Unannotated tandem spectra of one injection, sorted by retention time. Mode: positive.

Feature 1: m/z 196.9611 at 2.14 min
179.9908  8
98.9846  100
74.0971  10

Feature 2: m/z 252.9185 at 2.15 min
252.9185  80
236.9411  100
234.9080  17
190.9635  7
172.9524  37
154.9418  28
136.9311  12
98.9845  11

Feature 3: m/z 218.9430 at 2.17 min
205.1590  15
203.1431  6
200.9470  14
196.9326  4
193.1586  12
190.9626  7
175.1480  6
172.9524  23
165.0912  7
154.9417  15
153.0911  6
136.9314  5
120.9664  100
111.0807  8

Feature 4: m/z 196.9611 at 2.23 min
179.9908  7
100.0763  5
98.9846  100
74.0971  14

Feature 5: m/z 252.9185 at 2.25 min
252.9185  100
236.9409  92
234.9077  17
229.9275  5
218.9288  5
190.9629  15
172.9523  64
154.9416  28
136.9310  10
98.9846  15

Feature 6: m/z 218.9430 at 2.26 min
205.1589  15
203.1430  6
200.9471  16
196.9325  5
193.1586  15
190.9629  11
175.1481  8
172.9524  41
165.0911  7
154.9417  18
153.0909  6
148.0605  6
137.0960  5
136.9312  6
120.9664  100
111.0807  10
57.0707  5

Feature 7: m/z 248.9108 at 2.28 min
248.9112  87
246.9437  5
232.0983  38
227.9355  5
214.0884  6
208.0990  11
195.1030  6
174.9923  18
98.9847  100
97.0832  4
88.8736  4
78.9272  4
64.0283  4

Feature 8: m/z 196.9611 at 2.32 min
179.9906  5
100.0761  5
98.9846  100
74.0971  15

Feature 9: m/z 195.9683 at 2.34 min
190.9629  4
179.9908  4
172.9523  18
154.9417  14
136.9312  6
98.9846  100

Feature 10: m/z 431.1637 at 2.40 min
431.1640  17
350.8954  13
332.8850  16
270.9292  54
254.9217  4
252.9186  100
245.0831  6
244.0793  49
234.9077  11
210.0738  9

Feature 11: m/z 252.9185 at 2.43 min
252.9186  100
236.9412  43
234.9077  23
229.9281  5
208.9827  2
206.0809  3
197.1179  5
190.9624  9
188.0712  5
172.9524  45
154.9417  41
136.9311  18
98.9846  13
97.1018  2
83.0860  2
69.0706  2

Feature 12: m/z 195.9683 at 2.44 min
190.9634  4
172.9523  25
154.9417  18
136.9311  8
98.9846  100

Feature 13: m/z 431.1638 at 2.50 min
431.1635  12
350.8955  13
332.8849  17
270.9291  47
254.9233  4
252.9186  100
244.0793  29
234.9073  11
210.0737  10

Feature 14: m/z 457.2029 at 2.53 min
362.8936  66
362.8629  10
361.8945  6
299.1425  16
298.1390  100
297.1364  39
296.1335  40
281.1310  8
280.1284  79
279.1270  37
278.1240  50
190.0966  30
189.0952  19
188.0923  58
181.9543  4
162.0762  6
111.0448  5
60.0452  5

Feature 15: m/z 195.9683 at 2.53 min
190.9627  7
178.9217  4
172.9523  31
168.0652  6
154.9416  21
136.9313  10
98.9846  100

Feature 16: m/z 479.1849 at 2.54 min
479.1852  100
408.1725  2
407.1639  3
318.1167  14
316.2078  2
196.0916  2

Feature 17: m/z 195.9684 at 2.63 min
195.9682  5
190.9629  10
178.9212  4
172.9523  37
168.0654  7
154.9417  30
136.9312  12
98.9846  100

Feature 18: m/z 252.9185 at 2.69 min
252.9186  100
236.9410  26
234.9080  13
229.9279  5
208.9843  5
206.0819  4
197.1174  3
190.9629  19
188.0701  4
172.9523  61
154.9417  23
136.9308  8
98.9846  15
97.1015  3
83.0861  3
69.0706  3
57.0706  3

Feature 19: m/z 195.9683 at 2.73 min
195.9684  9
190.9630  29
179.9911  5
178.9217  4
172.9523  88
168.0654  10
154.9416  31
150.0549  5
140.0708  5
136.9312  11
98.9846  100

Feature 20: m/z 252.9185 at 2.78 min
252.9186  100
236.9411  24
234.9079  14
229.9274  7
208.9841  5
206.0813  4
197.1174  5
190.9629  20
188.0706  6
172.9523  65
154.9417  22
136.9310  8
98.9846  17
83.0860  4
69.0705  3
57.0706  3

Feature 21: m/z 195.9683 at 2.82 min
195.9681  9
190.9628  31
179.9905  5
172.9523  100
168.0652  8
154.9416  36
150.0549  5
136.9311  12
98.9846  63

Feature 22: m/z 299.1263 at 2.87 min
270.9287  9
252.9184  17
188.9971  13
188.0039  7
187.0012  100
153.0134  10
130.9387  54

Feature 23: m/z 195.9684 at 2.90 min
195.9684  11
190.9630  31
179.9909  6
178.9222  4
172.9524  100
168.0654  9
154.9417  34
152.0708  4
150.0553  5
137.0345  4
136.9312  10
98.9846  63

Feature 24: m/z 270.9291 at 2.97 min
270.9291  63
254.9575  96
252.9185  100
242.9352  4
236.9464  9
234.9073  11
193.0020  41
190.9627  11
174.9914  70
172.9523  50
156.9807  14
154.9416  37
136.9308  18

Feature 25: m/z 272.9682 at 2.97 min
272.9680  70
256.9147  4
254.9574  72
236.9462  6
193.0021  62
190.9630  8
174.9914  100
172.9523  35
156.9809  20
154.9415  24
136.9310  10

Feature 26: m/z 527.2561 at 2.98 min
430.8701  19
429.8738  6
367.1896  12
366.1870  48
350.9009  76
350.1631  23
349.9053  30
349.1590  100
348.1762  65
332.8845  24
332.1551  8
331.1493  38
324.1765  5
321.1648  9
304.1591  12
303.1552  59
279.1266  9
278.1231  48
270.9288  9
260.1130  23
252.9188  19
232.1180  18
206.1028  8
188.0919  22
170.0815  18
162.0753  9
89.0718  9
60.0453  6

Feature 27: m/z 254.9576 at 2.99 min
254.9563  6
238.9797  11
229.1054  18
228.1018  100
211.0944  6
210.0913  40
193.0020  7
183.1002  8
182.0965  46
176.9618  5
174.9913  15
172.9523  9
154.9414  9

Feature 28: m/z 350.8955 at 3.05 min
272.9681  100
270.9291  25
254.9576  85
252.9185  43
236.9468  5
234.9078  5
193.0022  10
174.9914  17
172.9523  11
154.9414  8
136.9307  5

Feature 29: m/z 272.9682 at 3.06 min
272.9680  69
255.9607  4
254.9575  63
193.0020  85
190.9629  14
174.9914  100
172.9523  40
156.9806  11
154.9416  11
136.9306  5

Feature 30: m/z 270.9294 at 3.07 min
270.9292  49
254.9576  100
252.9186  76
242.9350  4
236.9468  8
234.9076  9
193.0021  41
190.9629  11
174.9914  73
172.9523  47
156.9808  17
154.9417  36
136.9310  16

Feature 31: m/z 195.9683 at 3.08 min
195.9683  11
193.0022  10
190.9629  32
179.9906  6
174.9917  13
172.9523  100
168.0654  12
154.9416  25
150.0550  6
140.0708  5
137.0346  5
136.9311  8
122.0604  5
98.9846  65

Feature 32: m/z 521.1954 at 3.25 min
521.1955  100
450.1771  3
449.1745  9
319.1192  2
318.1159  10
246.0950  2

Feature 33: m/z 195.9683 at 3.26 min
195.9683  10
190.9629  32
179.9908  5
172.9523  100
168.0655  11
154.9417  27
150.0550  5
140.0706  5
137.0346  4
136.9311  7
122.0604  4
98.9846  48

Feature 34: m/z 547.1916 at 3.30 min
547.1925  100
530.1843  4
529.1816  8
477.1712  1
476.1755  4
475.1723  12
439.1505  3
344.1128  3
326.1021  3
318.1164  4
202.8673  1
176.9673  1

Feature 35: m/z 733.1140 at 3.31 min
539.1643  19
538.1643  34
537.1614  100
537.0857  5
519.1471  6
501.1397  8
465.1383  7
334.0808  4

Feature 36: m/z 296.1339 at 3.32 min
280.1278  5
279.1266  20
270.9296  5
252.9192  12
243.0632  4
207.1065  5
190.0976  9
189.0954  43
188.0917  18
187.0012  100
184.0195  4
171.0843  4
153.0139  9
130.9386  41
111.0442  5
60.0453  10
57.0707  6

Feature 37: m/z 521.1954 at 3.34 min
521.1956  100
450.1783  3
449.1742  10
319.1192  2
318.1161  10
246.0957  1

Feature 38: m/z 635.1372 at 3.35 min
538.1655  35
537.1614  100
520.1560  7
519.1527  29
501.1398  26
483.1305  6
466.1430  22
465.1408  63
456.8580  6
448.1317  9
447.1288  38
429.1190  17
411.1057  23
387.1090  5
358.8813  5
352.0912  6
334.0803  34
316.0693  20
302.0557  7
274.0187  4
262.0578  4
224.2331  4

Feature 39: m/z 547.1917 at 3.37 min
531.1808  18
530.1857  65
502.0595  16
477.1705  28
476.1724  100
346.1073  26
345.1133  22
340.0405  15
323.8138  13
277.3228  16
136.9395  19

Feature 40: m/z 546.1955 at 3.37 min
546.1956  100
530.1862  13
529.1821  59
528.1835  9
476.1732  13
475.1707  69
474.1722  13
439.1504  18
344.1130  21
326.1027  14
319.1184  3
318.1160  26

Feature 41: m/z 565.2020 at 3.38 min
565.2000  31
549.1865  30
548.1964  33
547.1928  98
530.1840  32
529.1824  100
468.8509  8
406.8531  6
388.8421  15
346.1084  23
345.1147  5
344.1153  26
326.1028  25
318.1158  14
236.0694  4
226.0699  6
199.2240  4

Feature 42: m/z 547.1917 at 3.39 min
547.1922  100
531.1893  1
530.1859  3
529.1811  9
477.1707  2
476.1731  4
475.1706  12
440.1546  1
439.1503  3
346.1087  1
345.1150  1
344.1127  3
326.1014  3
318.1149  4

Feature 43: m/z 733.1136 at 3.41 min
538.1637  35
537.1602  100
519.1480  14
501.1418  4
465.1383  6
334.0802  6
329.0526  4
322.7619  4

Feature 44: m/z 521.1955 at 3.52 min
521.1956  100
450.1777  2
449.1743  11
319.1187  2
318.1159  12
246.0949  2

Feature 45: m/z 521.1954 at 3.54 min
451.1778  25
450.1776  100
449.1738  16
320.1223  12
319.1194  71
318.1161  57
303.1243  4
296.1337  5
278.1237  5
247.0986  4
246.0957  12
229.0873  6
204.0859  5
126.0554  6

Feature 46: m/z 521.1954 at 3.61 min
521.1954  100
450.1768  3
449.1737  14
319.1185  3
318.1156  15
246.0949  2

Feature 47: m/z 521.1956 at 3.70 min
521.1957  100
449.1726  12
318.1168  10
313.8517  2
185.8376  2
126.9067  2

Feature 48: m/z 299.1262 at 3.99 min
270.9295  6
252.9186  9
188.9966  13
188.0044  8
187.0011  100
153.0136  9
132.9345  5
130.9386  46
57.0707  7

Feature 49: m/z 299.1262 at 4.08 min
188.9966  12
188.0044  7
187.0012  100
153.0134  9
130.9387  53
57.0707  10

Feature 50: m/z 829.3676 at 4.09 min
675.0557  8
669.2968  34
668.2939  65
651.2866  11
650.2894  24
391.1859  14
350.1633  14
349.1601  38
331.1499  23
321.1482  10
320.1444  100
303.1559  14
302.1370  8
278.1250  8
257.1111  8
192.1073  7
191.1026  71
173.0929  8
147.9050  6
147.8533  7
128.0708  6
61.9237  6

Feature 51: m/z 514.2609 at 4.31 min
354.1957  11
353.1915  31
336.1847  22
335.1815  100
318.1725  7
317.1710  52
261.1158  5
260.1131  31
232.1169  4
206.1032  4
188.0919  30
162.0757  12

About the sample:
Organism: Clostridium difficile
Mass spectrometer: UHPLC dionex 3000- qExactive Focus
Material: peptidoglycan muropeptides from vegetative cells
Medium: sporulation medium
Time: 6 h exponential growth
Strain: 630Δerm
Dataset: 2020 LCMS CdifficilePGs deacetylation
Keywords: N-deacetylase, Lysozyme, peptidoglycan
